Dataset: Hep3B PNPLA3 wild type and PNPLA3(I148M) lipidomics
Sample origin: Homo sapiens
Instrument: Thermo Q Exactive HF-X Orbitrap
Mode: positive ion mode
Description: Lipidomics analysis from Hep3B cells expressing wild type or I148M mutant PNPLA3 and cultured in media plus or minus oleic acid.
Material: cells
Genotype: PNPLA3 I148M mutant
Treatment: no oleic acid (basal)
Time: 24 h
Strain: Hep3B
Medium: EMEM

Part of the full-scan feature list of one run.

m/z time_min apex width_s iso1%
719.6490 6.50 8.4e5 72 -
984.7300 6.51 7.7e5 7 108
662.4978 6.51 7.5e5 7 129
666.6012 6.53 1.2e6 77 -
747.5660 6.53 5.1e5 72 -
703.6280 6.55 5.3e6 79 -
746.6606 6.55 3.3e6 84 -
570.4575 6.55 2.7e6 413 -
526.4313 6.55 2.5e6 427 32
658.5100 6.55 1.9e6 265 -
482.4051 6.55 1.8e6 374 -
699.6035 6.55 1.8e6 78 -
702.5367 6.55 1.7e6 100 34
725.6875 6.56 1.7e6 37 43
312.3259 6.56 6.2e5 8 13
614.4838 6.61 2.5e6 326 -
704.6334 6.61 1.7e6 78 -
740.5789 6.61 5.6e5 39 -
571.4610 6.65 9.1e5 259 -
1013.7506 6.65 5.7e5 8 133
681.8451 6.67 9.1e5 6 111
483.4084 6.67 5.4e5 101 21
494.3604 6.73 2.1e6 7 28
438.3789 6.73 9.4e5 380 -
701.1926 6.80 7.4e5 7 135
482.3240 6.85 1.0e6 35 32
860.6085 6.85 5.8e5 19 32
538.4232 6.88 1.3e6 16 33
720.5407 6.97 5.7e5 10 162
464.3735 7.03 1.4e6 26 27
463.3532 7.03 1.2e6 27 -
859.6055 7.03 9.1e5 18 -
492.3682 7.03 5.8e5 36 28
478.3891 7.03 5.1e5 31 32
441.2974 7.05 4.8e6 35 30
419.3154 7.05 4.8e6 30 29
457.2713 7.05 1.3e6 32 -
760.6919 7.05 8.2e5 51 60
729.6502 7.06 1.3e6 35 53
684.6119 7.06 1.1e6 77 -
352.2456 7.08 5.8e5 9 24
718.6460 7.09 1.7e6 77 -
665.5977 7.11 2.3e6 79 -
739.8868 7.11 6.3e5 8 97
406.3290 7.11 5.1e5 11 28
338.3415 7.23 2.2e6 11 24
470.4202 7.23 9.1e5 11 34
492.4024 7.23 8.1e5 11 36
360.3234 7.23 6.8e5 7 25
647.5122 7.33 5.7e5 13 38
344.2947 7.37 5.9e5 7 26
784.5126 7.37 5.5e5 6 45
776.2325 7.40 1.3e6 6 76
759.6722 7.40 9.9e5 84 -
867.5169 7.46 4.4e6 6 51
889.4988 7.46 2.4e6 6 61
729.6503 7.46 1.2e6 32 56
849.5066 7.46 6.7e5 6 77
290.2689 7.46 5.8e5 204 -
352.2455 7.46 5.6e5 7 22
772.5484 7.47 5.2e5 12 53
606.4492 7.55 1.3e6 15 35
564.4022 7.55 8.9e5 8 34
810.5276 7.56 3.4e6 7 50
673.5281 7.56 1.9e6 13 38
311.2579 7.56 1.5e6 13 17
793.5010 7.56 9.2e5 7 46
815.4838 7.56 5.3e5 7 46
650.4756 7.63 2.0e6 18 -
814.5592 7.63 1.0e6 16 53
651.4790 7.67 8.2e5 18 23
538.3870 7.70 1.5e6 7 30
860.5442 7.70 9.2e5 6 48
580.4339 7.72 8.9e5 14 38
886.5592 7.83 1.3e6 6 55
836.5439 7.87 1.8e6 8 50
337.2736 7.87 7.8e5 22 24
778.5129 8.04 8.2e5 6 48
661.5279 8.12 1.2e6 12 40
822.5646 8.19 1.1e6 15 55
824.5425 8.21 1.1e6 6 51
325.2736 8.21 7.5e5 8 20
385.2736 8.22 1.3e6 17 28
799.5677 8.24 1.7e6 20 -
862.5595 8.24 7.2e5 14 44
387.2895 8.24 7.1e5 7 24
886.5593 8.25 1.9e6 7 55
824.5796 8.31 1.1e6 35 48
852.5537 8.33 1.5e6 11 57
677.4947 8.33 1.2e6 25 25
874.5427 8.36 5.2e5 6 48
798.5641 8.37 3.4e6 21 -
719.5705 8.37 7.1e5 16 47
676.4913 8.39 2.9e6 44 -
800.5757 8.39 9.0e5 21 40
772.5493 8.39 8.3e5 19 50
271.1515 8.39 7.8e5 161 -
217.1046 8.39 6.7e5 200 10
664.4910 8.40 1.4e6 16 37
776.5759 8.40 7.4e5 21 50
